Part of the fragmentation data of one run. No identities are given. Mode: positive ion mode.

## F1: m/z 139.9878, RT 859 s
54.969 | 2
55.081 | 3
57.935 | 12
74.096 | 100
82.119 | 3
88.026 | 3
114.089 | 13
116.972 | 58
139.988 | 3

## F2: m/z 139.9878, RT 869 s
57.935 | 11
67.037 | 3
69.045 | 5
74.096 | 100
76.000 | 4
81.874 | 4
82.110 | 3
111.870 | 4
114.089 | 16
116.972 | 56

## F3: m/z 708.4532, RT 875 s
69.070 | 3
83.086 | 3
95.085 | 5
97.101 | 4
109.101 | 4
123.117 | 3
124.937 | 10
167.979 | 54
185.990 | 23
287.195 | 23
322.310 | 5
323.312 | 6
340.320 | 18
341.323 | 19
401.205 | 53
423.187 | 15
466.229 | 35
549.542 | 13
566.550 | 9
567.552 | 100
665.411 | 12
708.452 | 51

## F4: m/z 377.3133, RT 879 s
57.070 | 11
76.006 | 4
145.112 | 4
153.022 | 5
209.129 | 9
210.132 | 8
292.201 | 6
293.187 | 7
293.204 | 14
294.189 | 34
302.185 | 12
303.189 | 42
359.251 | 10
377.312 | 100

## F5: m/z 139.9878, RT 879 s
50.996 | 2
57.935 | 4
68.943 | 3
69.045 | 3
74.096 | 100
100.850 | 2
114.089 | 13
116.972 | 31
135.133 | 2

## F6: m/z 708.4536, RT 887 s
57.070 | 3
71.086 | 3
81.070 | 5
95.086 | 4
124.938 | 8
142.948 | 3
167.980 | 42
176.993 | 4
185.990 | 26
287.195 | 25
322.309 | 2
323.313 | 4
340.320 | 17
341.323 | 18
401.205 | 47
423.187 | 11
466.230 | 28
549.543 | 15
566.548 | 6
567.553 | 100
665.410 | 9
708.453 | 41

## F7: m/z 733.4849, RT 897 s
56.969 | 1
68.942 | 2
124.937 | 12
142.948 | 6
155.119 | 2
167.979 | 29
179.902 | 2
185.990 | 52
396.055 | 2
404.658 | 2
464.214 | 3
465.246 | 7
489.246 | 2
507.256 | 18
588.495 | 5
690.442 | 9
701.996 | 2
733.485 | 100

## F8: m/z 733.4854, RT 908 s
69.894 | 3
79.078 | 3
124.938 | 12
142.815 | 3
142.948 | 7
155.110 | 5
167.980 | 24
185.990 | 44
211.121 | 3
223.119 | 4
286.993 | 3
401.141 | 3
420.223 | 3
465.245 | 8
507.255 | 17
552.034 | 4
572.181 | 3
588.496 | 4
690.440 | 7
733.484 | 100

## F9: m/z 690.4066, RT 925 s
60.045 | 4
124.937 | 17
167.980 | 94
176.992 | 6
185.990 | 43
226.022 | 7
259.164 | 16
297.179 | 46
322.273 | 12
323.278 | 16
373.174 | 67
395.156 | 20
411.190 | 36
416.218 | 6
433.172 | 10
438.198 | 52
476.214 | 21
531.498 | 9
548.504 | 4
549.507 | 70
647.364 | 22
690.405 | 100

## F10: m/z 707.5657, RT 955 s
60.045 | 3
81.070 | 3
83.085 | 2
87.055 | 2
95.085 | 4
97.101 | 2
120.897 | 3
280.299 | 4
298.310 | 4
322.309 | 9
340.320 | 33
509.825 | 2
523.978 | 2
548.540 | 12
551.391 | 2
562.224 | 2
566.549 | 100
684.952 | 2

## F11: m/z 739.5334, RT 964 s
53.901 | 5
69.931 | 4
81.034 | 5
103.110 | 5
120.966 | 8
163.998 | 5
164.008 | 12
166.812 | 6
265.904 | 5
285.194 | 5
332.173 | 6
350.305 | 5
372.286 | 100
456.760 | 5
489.915 | 5
496.714 | 5
576.531 | 11
598.516 | 99
616.523 | 19
621.871 | 5
691.174 | 5
696.492 | 19

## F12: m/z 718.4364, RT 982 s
120.966 | 8
124.937 | 16
129.040 | 6
167.979 | 100
176.992 | 10
179.899 | 7
185.990 | 66
226.021 | 6
251.799 | 6
287.194 | 18
297.179 | 45
328.167 | 7
401.206 | 55
411.190 | 42
423.187 | 22
433.171 | 9
466.229 | 59
476.212 | 23
577.535 | 22
592.248 | 6
675.391 | 19
718.436 | 91

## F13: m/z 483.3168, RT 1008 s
57.070 | 3
71.085 | 3
89.060 | 6
133.086 | 2
159.008 | 38
277.215 | 3
295.226 | 5
335.219 | 5
397.275 | 7
447.344 | 100
483.321 | 10

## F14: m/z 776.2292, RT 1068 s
73.047 | 13
91.057 | 100
135.134 | 7
149.090 | 6
167.055 | 31
179.916 | 6
223.063 | 29
225.042 | 22
239.095 | 5
268.978 | 9
270.869 | 7
281.050 | 10
285.009 | 69
285.855 | 6
299.061 | 68
303.019 | 13
344.975 | 8
355.069 | 82
359.027 | 85
373.077 | 7
608.906 | 5

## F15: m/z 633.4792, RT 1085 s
79.076 | 4
96.880 | 5
155.112 | 6
305.693 | 5
320.218 | 8
354.082 | 5
391.256 | 38
405.270 | 5
419.286 | 12
535.096 | 5
562.442 | 57
633.479 | 100

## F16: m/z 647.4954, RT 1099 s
51.967 | 2
65.953 | 2
71.050 | 2
90.899 | 2
92.105 | 2
108.953 | 2
112.037 | 4
135.827 | 2
139.993 | 2
154.873 | 2
162.083 | 2
193.792 | 2
205.112 | 2
251.259 | 2
272.737 | 2
295.735 | 2
334.234 | 11
405.271 | 42
419.287 | 8
448.288 | 2
576.458 | 62
647.495 | 100

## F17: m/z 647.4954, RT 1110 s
70.982 | 5
92.013 | 6
108.038 | 6
116.988 | 6
331.157 | 6
387.663 | 5
405.272 | 68
522.694 | 6
529.369 | 5
576.459 | 13
590.475 | 12
647.495 | 100

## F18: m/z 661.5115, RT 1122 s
60.898 | 1
112.037 | 3
155.090 | 2
197.961 | 2
348.250 | 13
419.287 | 50
465.291 | 1
519.691 | 1
568.301 | 2
590.474 | 57
661.511 | 100

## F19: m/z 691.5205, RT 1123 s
135.107 | 9
140.910 | 9
142.047 | 18
149.196 | 8
193.803 | 8
307.913 | 8
348.250 | 12
365.672 | 6
431.822 | 7
449.297 | 40
590.475 | 70
629.519 | 14
647.492 | 7
691.520 | 100

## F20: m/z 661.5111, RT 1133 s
112.037 | 5
156.118 | 1
348.250 | 13
405.272 | 2
419.287 | 49
544.470 | 2
590.474 | 57
661.511 | 100

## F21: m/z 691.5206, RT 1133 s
88.077 | 5
128.032 | 20
288.213 | 5
435.282 | 22
449.297 | 12
590.472 | 19
604.489 | 40
629.522 | 7
667.197 | 5
673.506 | 15
691.521 | 100

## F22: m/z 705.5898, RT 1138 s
69.892 | 1
74.925 | 1
80.957 | 1
84.020 | 1
119.086 | 1
142.048 | 3
155.111 | 1
200.141 | 1
215.195 | 1
259.066 | 1
348.252 | 1
368.687 | 1
374.874 | 1
387.299 | 1
423.138 | 1
449.297 | 6
486.926 | 1
604.490 | 12
643.537 | 3
673.205 | 1
705.589 | 100

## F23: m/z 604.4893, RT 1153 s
61.962 | 3
63.885 | 4
64.897 | 3
112.037 | 5
112.099 | 3
135.136 | 4
174.099 | 3
176.198 | 4
289.180 | 4
362.265 | 35
382.962 | 3
533.453 | 23
552.682 | 3
560.497 | 4
586.515 | 5
604.487 | 100

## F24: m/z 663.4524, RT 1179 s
57.070 | 4
100.112 | 2
383.140 | 10
383.398 | 3
439.202 | 43
495.265 | 100
551.328 | 13

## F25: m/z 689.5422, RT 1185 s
54.084 | 3
56.936 | 4
58.002 | 4
62.958 | 3
63.979 | 4
73.974 | 4
76.007 | 5
112.037 | 4
222.017 | 5
303.923 | 6
348.249 | 11
355.652 | 4
419.287 | 55
513.324 | 5
618.504 | 63
675.124 | 4
689.539 | 100

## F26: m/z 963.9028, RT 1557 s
100.112 | 30
117.138 | 3
364.356 | 24
381.383 | 100
645.627 | 25

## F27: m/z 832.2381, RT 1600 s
73.047 | 26
91.057 | 92
114.073 | 6
149.045 | 20
167.055 | 50
221.084 | 15
225.043 | 34
239.094 | 68
268.977 | 5
281.050 | 11
285.009 | 51
299.061 | 100
303.018 | 9
344.976 | 28
347.179 | 5
355.048 | 5
355.069 | 67
359.028 | 49
373.077 | 7
415.035 | 14
418.992 | 13
624.703 | 5

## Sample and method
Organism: Bacteroides thetaiotaomicron
Study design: Gut bacterium Bacteroides thetaiotaomicron was grown with alkyne-labelled palmitic acid to trace its sphingolipids to mouse host tissues. Wild-type and a sphingolipid-null mutant were compared for lipid transfer and effects on skin. These runs are bacterial culture MS analyses with isotope-labelled and alkyne-labelled precursors.
Genotype: wild type
Treatment: alkyne palmitic acid
Strain: VPI-5482
Method: positive mode, data-dependent MS2
Project: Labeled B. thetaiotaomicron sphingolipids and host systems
